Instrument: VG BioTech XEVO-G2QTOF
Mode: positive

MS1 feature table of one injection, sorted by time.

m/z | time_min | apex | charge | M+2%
750.330 | 3.56 | 5.8e2 | - | -
421.145 | 3.57 | 8.8e2 | - | -
1072.437 | 3.57 | 9.3e2 | 1 | -
293.102 | 3.57 | 6.4e2 | - | -
1072.445 | 3.58 | 7.8e2 | - | -
127.038 | 3.58 | 7.2e2 | - | -
240.157 | 3.58 | 9.0e2 | - | -
97.028 | 3.58 | 7.2e2 | - | -
145.049 | 3.58 | 6.9e2 | - | -
241.070 | 3.58 | 6.7e2 | - | -
121.028 | 3.58 | 5.7e2 | - | -
259.081 | 3.59 | 1.0e3 | - | -
240.160 | 3.59 | 8.8e2 | - | -
469.132 | 3.59 | 7.5e2 | - | -
115.038 | 3.59 | 7.9e2 | - | -
922.334 | 3.59 | 6.9e2 | - | -
375.163 | 3.59 | 1.4e3 | - | -
307.130 | 3.59 | 7.7e2 | - | -
374.217 | 3.59 | 7.5e2 | - | -
464.175 | 3.59 | 1.4e3 | - | -
681.294 | 3.59 | 1.1e3 | - | -
374.212 | 3.59 | 6.5e2 | - | -
486.109 | 3.60 | 1.2e3 | 1 | -
520.181 | 3.60 | 1.5e3 | - | -
419.169 | 3.60 | 6.7e2 | 1 | -
640.279 | 3.61 | 1.2e3 | - | -
235.096 | 3.61 | 7.1e2 | - | -
622.264 | 3.61 | 6.0e2 | - | -
624.272 | 3.61 | 5.8e2 | - | -
402.164 | 3.61 | 1.3e3 | - | -
592.288 | 3.61 | 7.7e2 | - | -
438.194 | 3.61 | 6.6e2 | - | -
155.106 | 3.62 | 6.5e2 | - | -
409.123 | 3.62 | 8.2e2 | - | -
133.101 | 3.62 | 6.6e2 | - | -
225.148 | 3.62 | 8.6e2 | - | -
592.299 | 3.62 | 7.3e2 | - | -
339.107 | 3.63 | 1.2e3 | 1 | -
209.154 | 3.63 | 6.6e2 | - | -
610.302 | 3.63 | 5.8e2 | - | -
506.201 | 3.64 | 1.7e3 | - | -
223.131 | 3.64 | 6.4e2 | - | -
624.276 | 3.64 | 9.6e2 | - | -
191.143 | 3.64 | 1.4e3 | - | -
173.132 | 3.64 | 7.5e2 | - | -
201.163 | 3.64 | 1.6e3 | 1 | -
219.173 | 3.64 | 1.3e3 | - | -
772.363 | 3.64 | 1.2e3 | - | -
622.270 | 3.64 | 6.9e2 | - | -
219.174 | 3.64 | 1.3e3 | - | -
339.112 | 3.64 | 7.9e2 | - | -
507.210 | 3.65 | 5.9e2 | - | -
317.029 | 3.67 | 1.3e3 | - | -
175.147 | 3.67 | 1.0e3 | - | -
178.057 | 3.67 | 6.9e2 | - | -
307.129 | 3.67 | 1.3e3 | - | -
181.086 | 3.67 | 8.8e2 | - | -
624.285 | 3.67 | 1.5e3 | - | -
626.291 | 3.67 | 1.1e3 | - | -
158.961 | 3.68 | 1.0e3 | - | -
734.324 | 3.69 | 1.1e3 | 1 | -
330.190 | 3.69 | 5.8e2 | - | -
610.309 | 3.69 | 1.1e3 | - | -
734.336 | 3.69 | 6.1e2 | - | -
592.292 | 3.69 | 1.1e3 | - | -
181.122 | 3.69 | 5.8e2 | - | -
592.299 | 3.70 | 9.2e2 | 1 | -
293.101 | 3.70 | 8.6e2 | - | -
462.233 | 3.70 | 7.4e2 | - | -
734.322 | 3.70 | 6.9e2 | - | -
501.186 | 3.70 | 1.5e3 | - | -
610.304 | 3.71 | 1.5e3 | - | -
455.130 | 3.71 | 1.8e3 | - | -
462.228 | 3.71 | 9.6e2 | 1 | -
293.104 | 3.71 | 6.7e2 | - | -
207.137 | 3.71 | 1.1e3 | - | -
519.199 | 3.71 | 1.1e3 | 1 | -
624.289 | 3.71 | 7.8e2 | - | -
375.156 | 3.71 | 6.6e2 | - | -
225.167 | 3.72 | 6.0e2 | - | -
375.149 | 3.72 | 6.0e2 | - | -
216.123 | 3.72 | 1.1e3 | - | -
537.209 | 3.73 | 1.1e3 | - | -
519.195 | 3.73 | 1.2e3 | - | -
537.202 | 3.73 | 7.4e2 | - | -
216.121 | 3.73 | 9.3e2 | - | -
387.202 | 3.73 | 7.2e2 | - | -
207.139 | 3.74 | 7.5e2 | - | -
219.148 | 3.74 | 9.8e2 | - | -
389.218 | 3.75 | 7.4e2 | - | -
225.149 | 3.75 | 1.0e3 | - | -
933.278 | 3.75 | 6.2e2 | - | -
223.057 | 3.75 | 6.3e2 | - | -
185.080 | 3.75 | 5.9e2 | - | -
417.161 | 3.76 | 6.9e2 | - | -
422.151 | 3.76 | 5.9e2 | - | -
523.196 | 3.76 | 6.4e2 | - | -
474.249 | 3.76 | 5.8e2 | - | -
435.144 | 3.76 | 1.1e3 | - | -
245.136 | 3.76 | 7.6e2 | - | -
842.305 | 3.76 | 1.3e3 | - | -
603.769 | 3.76 | 8.3e2 | - | -
690.295 | 3.76 | 8.0e2 | - | -
449.111 | 3.76 | 7.6e2 | - | -
827.332 | 3.76 | 1.0e3 | 1 | 23
1012.927 | 3.76 | 6.0e2 | - | -
365.133 | 3.77 | 1.9e3 | - | -
417.169 | 3.77 | 1.4e3 | - | -
806.396 | 3.77 | 1.2e3 | 1 | -
621.245 | 3.77 | 8.0e2 | - | -
590.203 | 3.77 | 7.2e2 | - | -
817.831 | 3.77 | 6.7e2 | - | -
690.287 | 3.77 | 1.8e3 | - | -
260.084 | 3.77 | 1.2e3 | - | -
1211.521 | 3.77 | 7.0e2 | - | -
1014.423 | 3.77 | 1.0e3 | - | -
657.332 | 3.77 | 7.0e2 | 1 | -
391.122 | 3.77 | 1.3e3 | 1 | -
215.127 | 3.77 | 1.1e3 | - | -
193.049 | 3.77 | 1.0e3 | - | -
325.111 | 3.78 | 1.1e3 | - | -
169.048 | 3.78 | 7.1e2 | - | -
137.095 | 3.78 | 6.9e2 | - | -
659.276 | 3.78 | 1.5e3 | 1 | -
235.132 | 3.78 | 1.1e3 | - | -
417.163 | 3.78 | 1.1e3 | - | -
815.829 | 3.78 | 8.1e2 | - | -
1211.012 | 3.78 | 7.5e2 | 1 | -
157.049 | 3.78 | 7.4e2 | - | -
199.059 | 3.78 | 6.3e2 | - | -
223.060 | 3.78 | 1.9e3 | - | -
842.284 | 3.78 | 1.8e3 | 1 | -
922.430 | 3.78 | 9.2e2 | - | -
155.106 | 3.78 | 8.0e2 | - | -
73.028 | 3.78 | 6.4e2 | - | -
209.114 | 3.78 | 5.8e2 | - | -
233.138 | 3.78 | 2.1e3 | - | -
253.143 | 3.78 | 1.7e3 | - | -
1210.520 | 3.78 | 1.0e3 | - | -
817.838 | 3.78 | 8.6e2 | 2 | -
227.128 | 3.78 | 7.7e2 | - | -
69.033 | 3.78 | 6.0e2 | - | -
277.091 | 3.78 | 1.9e3 | 1 | -
289.165 | 3.78 | 1.5e3 | - | -
559.187 | 3.78 | 7.2e2 | - | -
691.292 | 3.78 | 5.9e2 | - | -
211.059 | 3.79 | 2.0e3 | - | -
619.744 | 3.79 | 1.9e3 | - | -
921.417 | 3.79 | 1.6e3 | - | -
528.236 | 3.79 | 1.3e3 | - | -
217.071 | 3.79 | 1.1e3 | - | -
1236.468 | 3.79 | 8.6e2 | - | -
1012.918 | 3.79 | 7.3e2 | 2 | -
642.291 | 3.79 | 6.0e2 | 1 | -
659.285 | 3.79 | 1.7e3 | - | -
396.193 | 3.79 | 1.2e3 | 1 | -
808.347 | 3.79 | 8.9e2 | 2 | -
642.301 | 3.79 | 6.8e2 | - | -
503.086 | 3.79 | 6.3e2 | - | -
147.044 | 3.79 | 6.0e2 | - | -
791.381 | 3.79 | 5.7e2 | - | -
174.075 | 3.79 | 1.9e3 | - | -
245.138 | 3.79 | 1.4e3 | - | -
501.091 | 3.79 | 7.8e2 | - | -
800.357 | 3.79 | 7.3e2 | 1 | -
85.028 | 3.79 | 1.5e3 | - | -
813.333 | 3.79 | 7.1e2 | - | -
209.116 | 3.79 | 6.6e2 | - | -
922.405 | 3.79 | 5.9e2 | - | -
620.244 | 3.79 | 1.7e3 | 2 | -
603.268 | 3.79 | 8.8e2 | - | -
414.164 | 3.79 | 6.9e2 | - | -
264.154 | 3.79 | 5.8e2 | - | -
419.170 | 3.80 | 6.9e2 | - | -
610.285 | 3.80 | 6.6e2 | - | -
806.404 | 3.80 | 8.9e2 | - | -
523.187 | 3.80 | 7.6e2 | - | -
225.149 | 3.80 | 7.6e2 | - | -
490.171 | 3.80 | 6.3e2 | - | -
813.342 | 3.80 | 5.9e2 | - | -
396.197 | 3.80 | 6.6e2 | - | -
422.148 | 3.80 | 6.4e2 | - | -
417.171 | 3.80 | 1.2e3 | - | -
609.293 | 3.80 | 8.7e2 | - | -
626.290 | 3.80 | 6.0e2 | 1 | -
502.294 | 3.81 | 5.9e2 | - | -
523.196 | 3.81 | 9.4e2 | - | -
253.143 | 3.81 | 9.1e2 | - | -
211.133 | 3.81 | 7.1e2 | - | -
265.112 | 3.81 | 6.9e2 | - | -
226.179 | 3.81 | 6.9e2 | - | -
219.173 | 3.81 | 1.4e3 | - | -
201.163 | 3.81 | 1.4e3 | 1 | -
215.128 | 3.81 | 6.9e2 | - | -
491.210 | 3.81 | 6.7e2 | - | -
448.102 | 3.81 | 1.6e3 | - | -
381.226 | 3.81 | 8.4e2 | - | -
626.300 | 3.81 | 1.1e3 | 1 | -
576.275 | 3.81 | 7.9e2 | - | -
610.309 | 3.81 | 7.0e2 | - | -
654.256 | 3.81 | 6.6e2 | - | -
417.170 | 3.82 | 8.8e2 | - | -
610.295 | 3.82 | 7.5e2 | 1 | -
205.084 | 3.82 | 7.5e2 | 1 | -
576.267 | 3.82 | 6.4e2 | - | -
419.170 | 3.82 | 6.3e2 | - | -
265.099 | 3.82 | 1.5e3 | - | -
609.291 | 3.82 | 1.1e3 | - | -
449.108 | 3.82 | 8.9e2 | - | -
402.161 | 3.83 | 7.8e2 | - | -
225.147 | 3.83 | 8.6e2 | - | -
606.277 | 3.83 | 6.1e2 | - | -
265.108 | 3.83 | 1.0e3 | - | -
205.087 | 3.83 | 8.3e2 | - | -
259.080 | 3.84 | 9.0e2 | - | -
592.297 | 3.84 | 1.6e3 | - | -
389.218 | 3.84 | 9.3e2 | - | -
284.127 | 3.84 | 6.4e2 | - | -
482.182 | 3.84 | 6.3e2 | - | -
1020.484 | 3.84 | 7.0e2 | - | -
143.143 | 3.84 | 5.7e2 | - | -
521.263 | 3.85 | 7.9e2 | - | -
328.157 | 3.85 | 8.2e2 | - | -
567.185 | 3.85 | 1.2e3 | - | -
604.257 | 3.85 | 5.8e2 | - | -
592.293 | 3.86 | 1.5e3 | - | -
259.082 | 3.86 | 7.4e2 | - | -
365.135 | 3.86 | 1.5e3 | - | -
135.116 | 3.86 | 8.3e2 | - | -
371.208 | 3.87 | 5.9e2 | - | -
608.291 | 3.87 | 2.0e3 | - | -
1018.443 | 3.87 | 6.1e2 | - | -
453.266 | 3.87 | 6.9e2 | - | -
387.202 | 3.87 | 6.5e2 | - | -
1018.469 | 3.87 | 1.9e3 | - | -
607.293 | 3.87 | 8.3e2 | - | -
158.961 | 3.87 | 7.4e2 | - | -
608.269 | 3.88 | 5.8e2 | - | -
191.144 | 3.88 | 5.7e2 | - | -
640.277 | 3.88 | 8.3e2 | - | -
607.277 | 3.88 | 1.9e3 | - | -
175.075 | 3.88 | 7.8e2 | - | -
267.171 | 3.88 | 6.0e2 | - | -
467.113 | 3.89 | 1.0e3 | - | -
226.149 | 3.89 | 5.8e2 | - | -
1234.416 | 3.89 | 9.8e2 | 1 | -
1234.455 | 3.90 | 8.7e2 | - | -
1221.320 | 3.90 | 8.5e2 | - | -
1235.443 | 3.90 | 8.5e2 | - | -
590.274 | 3.90 | 9.9e2 | - | -
606.270 | 3.91 | 1.8e3 | - | -
412.217 | 3.91 | 1.1e3 | - | -
309.119 | 3.91 | 7.8e2 | - | -
1018.458 | 3.91 | 7.1e2 | - | -
1236.456 | 3.91 | 6.1e2 | - | -
305.056 | 3.91 | 2.1e3 | - | -
182.081 | 3.91 | 9.9e2 | - | -
1222.317 | 3.92 | 6.6e2 | - | -
949.263 | 3.92 | 6.1e2 | 1 | -
433.147 | 3.92 | 9.8e2 | 1 | 20
450.112 | 3.92 | 1.4e3 | - | -
625.303 | 3.92 | 7.2e2 | - | -
227.166 | 3.92 | 7.9e2 | - | -
315.143 | 3.93 | 1.0e3 | - | -
594.280 | 3.93 | 7.1e2 | - | -
626.299 | 3.93 | 1.2e3 | - | -
315.139 | 3.94 | 8.6e2 | - | -
301.033 | 3.94 | 1.8e3 | - | -
610.302 | 3.94 | 8.4e2 | - | -
406.205 | 3.94 | 7.5e2 | - | -
305.051 | 3.95 | 1.0e3 | - | -
610.295 | 3.95 | 6.6e2 | - | -
476.196 | 3.95 | 1.3e3 | - | -
163.132 | 3.96 | 1.3e3 | - | -
363.144 | 3.96 | 1.2e3 | - | -
504.206 | 3.96 | 7.8e2 | - | -
443.319 | 3.96 | 6.1e2 | - | -
624.292 | 3.96 | 9.5e2 | - | -
315.141 | 3.96 | 1.3e3 | - | -
370.244 | 3.96 | 1.3e3 | - | -
599.216 | 3.96 | 1.1e3 | 1 | -
407.284 | 3.96 | 6.0e2 | - | -
624.284 | 3.97 | 1.5e3 | - | -
605.357 | 3.97 | 7.7e2 | 1 | -
579.209 | 3.97 | 6.7e2 | - | -
139.074 | 3.97 | 9.7e2 | - | -
476.179 | 3.97 | 9.1e2 | - | -
227.160 | 3.97 | 8.0e2 | - | -
371.212 | 3.97 | 6.1e2 | - | -
549.257 | 3.97 | 7.1e2 | - | -
609.295 | 3.97 | 8.9e2 | - | -
167.069 | 3.97 | 6.8e2 | - | -
425.303 | 3.98 | 1.9e3 | - | -
576.272 | 3.98 | 8.3e2 | - | -
785.431 | 3.98 | 1.1e3 | - | -
173.132 | 3.98 | 8.2e2 | - | -
185.080 | 3.98 | 1.3e3 | 1 | -
522.211 | 3.98 | 1.2e3 | - | -
504.206 | 3.98 | 6.4e2 | - | -
329.248 | 3.98 | 1.1e3 | - | -
605.367 | 3.98 | 7.6e2 | - | -
182.081 | 3.98 | 1.1e3 | - | -
339.111 | 3.98 | 8.7e2 | - | -
201.165 | 3.99 | 7.1e2 | - | -
606.275 | 3.99 | 1.0e3 | - | -
227.164 | 3.99 | 1.5e3 | - | -
191.142 | 3.99 | 1.4e3 | - | -
453.264 | 3.99 | 7.1e2 | - | -
425.298 | 4.00 | 1.0e3 | - | -
206.081 | 4.00 | 7.3e2 | - | -
226.181 | 4.00 | 6.7e2 | - | -
407.303 | 4.00 | 6.4e2 | - | -
579.206 | 4.00 | 1.1e3 | - | -
169.086 | 4.00 | 1.3e3 | - | -
425.309 | 4.00 | 7.8e2 | - | -
344.150 | 4.01 | 7.8e2 | - | -
535.238 | 4.01 | 6.1e2 | 1 | -
476.226 | 4.01 | 8.8e2 | 1 | -
612.150 | 4.01 | 7.7e2 | - | -
612.175 | 4.02 | 1.0e3 | - | -
579.212 | 4.02 | 1.2e3 | 1 | -
249.111 | 4.02 | 1.5e3 | - | -
609.291 | 4.02 | 7.4e2 | - | -
476.232 | 4.02 | 7.5e2 | - | -
207.138 | 4.03 | 1.0e3 | - | -
579.201 | 4.03 | 9.5e2 | - | -
592.288 | 4.03 | 6.4e2 | - | -
622.259 | 4.03 | 5.8e2 | - | -
158.961 | 4.04 | 9.7e2 | - | -
688.255 | 4.04 | 6.8e2 | - | -
219.173 | 4.04 | 9.6e2 | - | -
626.299 | 4.04 | 6.3e2 | - | -
467.242 | 4.04 | 5.8e2 | - | -
207.136 | 4.05 | 1.2e3 | - | -
339.107 | 4.05 | 1.1e3 | 1 | -
609.284 | 4.05 | 9.5e2 | - | -
201.163 | 4.05 | 8.1e2 | - | -
752.330 | 4.06 | 1.7e3 | - | -
624.281 | 4.06 | 1.2e3 | - | -
590.279 | 4.06 | 5.7e2 | - | -
611.177 | 4.06 | 1.1e3 | - | -
606.260 | 4.06 | 6.4e2 | - | -
752.346 | 4.06 | 9.1e2 | - | -
351.107 | 4.07 | 7.6e2 | - | -
133.099 | 4.07 | 6.2e2 | - | -
467.229 | 4.07 | 9.3e2 | 1 | -
372.198 | 4.07 | 5.9e2 | - | -
755.342 | 4.08 | 8.1e2 | - | -
491.299 | 4.08 | 7.1e2 | - | -
624.290 | 4.08 | 7.1e2 | - | -
219.176 | 4.08 | 6.5e2 | - | -
915.505 | 4.08 | 5.7e2 | - | -
465.102 | 4.08 | 1.8e3 | - | -
450.114 | 4.08 | 1.6e3 | - | -
395.335 | 4.08 | 9.7e2 | - | -
325.111 | 4.08 | 6.2e2 | - | -
311.234 | 4.08 | 1.2e3 | - | -
608.304 | 4.08 | 1.1e3 | - | -
413.339 | 4.08 | 9.9e2 | - | -
137.095 | 4.08 | 6.1e2 | - | -
411.322 | 4.08 | 1.1e3 | - | -
210.155 | 4.08 | 6.7e2 | - | -
505.254 | 4.08 | 6.6e2 | - | -
329.246 | 4.09 | 9.6e2 | 1 | -
573.377 | 4.09 | 8.8e2 | - | -
933.499 | 4.09 | 6.5e2 | - | -
301.179 | 4.09 | 7.0e2 | - | -
207.138 | 4.09 | 1.2e3 | - | -
752.325 | 4.09 | 6.0e2 | - | -
339.101 | 4.09 | 5.8e2 | - | -
755.339 | 4.09 | 1.2e3 | 1 | -
393.312 | 4.09 | 6.7e2 | - | -
945.453 | 4.09 | 6.0e2 | 1 | -
591.389 | 4.09 | 1.3e3 | - | -
915.481 | 4.09 | 6.2e2 | - | -
573.390 | 4.09 | 5.7e2 | - | -
377.320 | 4.09 | 1.4e3 | - | -
753.324 | 4.09 | 1.4e3 | - | -
555.366 | 4.09 | 8.9e2 | 1 | -
476.180 | 4.09 | 7.9e2 | - | -
327.229 | 4.09 | 7.5e2 | 1 | -
434.277 | 4.09 | 6.3e2 | - | -
235.132 | 4.09 | 5.8e2 | - | -
123.114 | 4.09 | 5.7e2 | - | -
753.447 | 4.10 | 1.0e3 | - | -
783.420 | 4.10 | 8.3e2 | - | -
393.324 | 4.10 | 6.1e2 | - | -
621.364 | 4.10 | 1.2e3 | - | -
423.293 | 4.10 | 1.1e3 | - | -
227.165 | 4.10 | 2.0e3 | - | -
327.233 | 4.10 | 9.8e2 | 1 | -
945.476 | 4.10 | 8.5e2 | - | -
345.244 | 4.10 | 7.8e2 | - | -
754.340 | 4.10 | 1.8e3 | 1 | 26
405.273 | 4.10 | 7.8e2 | - | -
441.299 | 4.10 | 1.7e3 | - | -
933.262 | 4.10 | 1.6e3 | 1 | 19
411.328 | 4.10 | 8.1e2 | - | -
611.168 | 4.10 | 6.5e2 | - | -
211.136 | 4.10 | 5.9e2 | - | -
